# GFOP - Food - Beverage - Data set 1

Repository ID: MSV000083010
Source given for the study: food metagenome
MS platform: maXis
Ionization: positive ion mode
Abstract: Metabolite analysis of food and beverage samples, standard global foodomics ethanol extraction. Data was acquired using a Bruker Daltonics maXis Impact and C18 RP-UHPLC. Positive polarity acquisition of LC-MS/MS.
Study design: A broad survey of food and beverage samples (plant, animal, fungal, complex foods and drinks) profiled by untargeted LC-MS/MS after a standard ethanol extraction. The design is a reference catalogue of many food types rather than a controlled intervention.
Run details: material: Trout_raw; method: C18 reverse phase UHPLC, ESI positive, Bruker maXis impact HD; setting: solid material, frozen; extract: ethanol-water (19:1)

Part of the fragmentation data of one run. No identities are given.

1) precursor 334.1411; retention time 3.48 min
strong [50-100%]: 334.140
medium [10-50%]: 289.119; 149.061; 185.108
weak [0-10%]: 211.075; 256.095; 173.109; 217.082; 222.102; 317.110

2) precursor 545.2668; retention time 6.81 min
strong [50-100%]: 184.073
medium [10-50%]: 104.107; 483.248
weak [0-10%]: 505.231; 484.250; 185.076; 124.998; 526.332; 258.111; 146.981; 86.098; 337.276; 542.322; 503.185

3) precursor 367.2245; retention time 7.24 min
strong [50-100%]: 367.224; 146.099
medium [10-50%]: 365.130; 218.112; 147.082

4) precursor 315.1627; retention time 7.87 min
strong [50-100%]: 315.162
weak [0-10%]: 149.062; 203.055; 110.977; 128.985; 146.997; 137.026; 151.041; 207.058

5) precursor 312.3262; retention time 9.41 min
strong [50-100%]: 312.326
medium [10-50%]: 88.075

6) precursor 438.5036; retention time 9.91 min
strong [50-100%]: 438.503
medium [10-50%]: 364.227
weak [0-10%]: 380.260; 365.231; 336.196; 436.321; 381.263; 217.145; 324.197; 214.254; 308.165; 184.070; 337.195; 186.223

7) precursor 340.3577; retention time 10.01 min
strong [50-100%]: 340.357
medium [10-50%]: 88.076
weak [0-10%]: 184.074; 264.269; 338.343; 124.999; 265.272; 71.051; 89.081

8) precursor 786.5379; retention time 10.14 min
strong [50-100%]: 184.073
medium [10-50%]: 786.540; 367.321; 643.463
weak [0-10%]: 784.486; 185.076; 644.475; 324.293; 741.462; 368.327; 621.491; 293.283; 647.516; 651.530

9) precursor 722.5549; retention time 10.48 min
strong [50-100%]: 722.555
weak [0-10%]: 337.272; 184.074; 581.500; 582.503; 679.469; 120.967; 583.500; 385.279

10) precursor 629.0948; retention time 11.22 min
strong [50-100%]: 629.095
medium [10-50%]: 530.379
weak [0-10%]: 447.293; 474.311

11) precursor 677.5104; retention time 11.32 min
strong [50-100%]: 677.509
weak [0-10%]: 612.463; 184.074

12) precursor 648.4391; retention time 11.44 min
strong [50-100%]: 648.440
weak [0-10%]: 563.371; 587.461; 409.258

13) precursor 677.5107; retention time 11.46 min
strong [50-100%]: 677.514
medium [10-50%]: 613.478
weak [0-10%]: 612.535; 184.071; 614.485

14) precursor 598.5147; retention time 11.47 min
strong [50-100%]: 598.519
weak [0-10%]: 595.383

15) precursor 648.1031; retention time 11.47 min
strong [50-100%]: 648.103
weak [0-10%]: 438.284; 447.295; 475.283

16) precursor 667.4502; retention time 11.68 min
strong [50-100%]: 667.450
weak [0-10%]: 651.437; 651.782; 665.514; 649.435

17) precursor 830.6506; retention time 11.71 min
strong [50-100%]: 830.649
weak [0-10%]: 665.508; 666.511

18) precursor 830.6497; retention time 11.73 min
strong [50-100%]: 830.649
weak [0-10%]: 665.518; 666.523

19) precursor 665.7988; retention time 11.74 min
strong [50-100%]: 663.472; 409.261; 510.558; 651.782

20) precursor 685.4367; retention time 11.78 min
strong [50-100%]: 685.436
weak [0-10%]: 685.291

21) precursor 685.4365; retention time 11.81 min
strong [50-100%]: 685.437

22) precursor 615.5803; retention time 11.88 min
strong [50-100%]: 615.580
weak [0-10%]: 612.526

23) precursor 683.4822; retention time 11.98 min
strong [50-100%]: 615.496
medium [10-50%]: 616.496
weak [0-10%]: 617.506; 90.978; 615.416; 551.327; 438.281; 615.580; 496.279

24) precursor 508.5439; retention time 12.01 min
strong [50-100%]: 508.547
weak [0-10%]: 256.262; 284.295

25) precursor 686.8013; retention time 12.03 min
strong [50-100%]: 686.799
medium [10-50%]: 615.501; 616.506
weak [0-10%]: 671.115; 380.239

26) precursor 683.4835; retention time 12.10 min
strong [50-100%]: 615.498
medium [10-50%]: 616.502; 614.552
weak [0-10%]: 681.544; 617.505; 551.331

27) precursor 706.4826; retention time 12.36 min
strong [50-100%]: 706.482
weak [0-10%]: 117.090

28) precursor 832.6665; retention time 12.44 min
strong [50-100%]: 832.665
weak [0-10%]: 696.581

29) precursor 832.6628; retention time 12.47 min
strong [50-100%]: 832.664
weak [0-10%]: 696.593

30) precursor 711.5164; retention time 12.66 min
strong [50-100%]: 643.527
medium [10-50%]: 644.531; 645.533
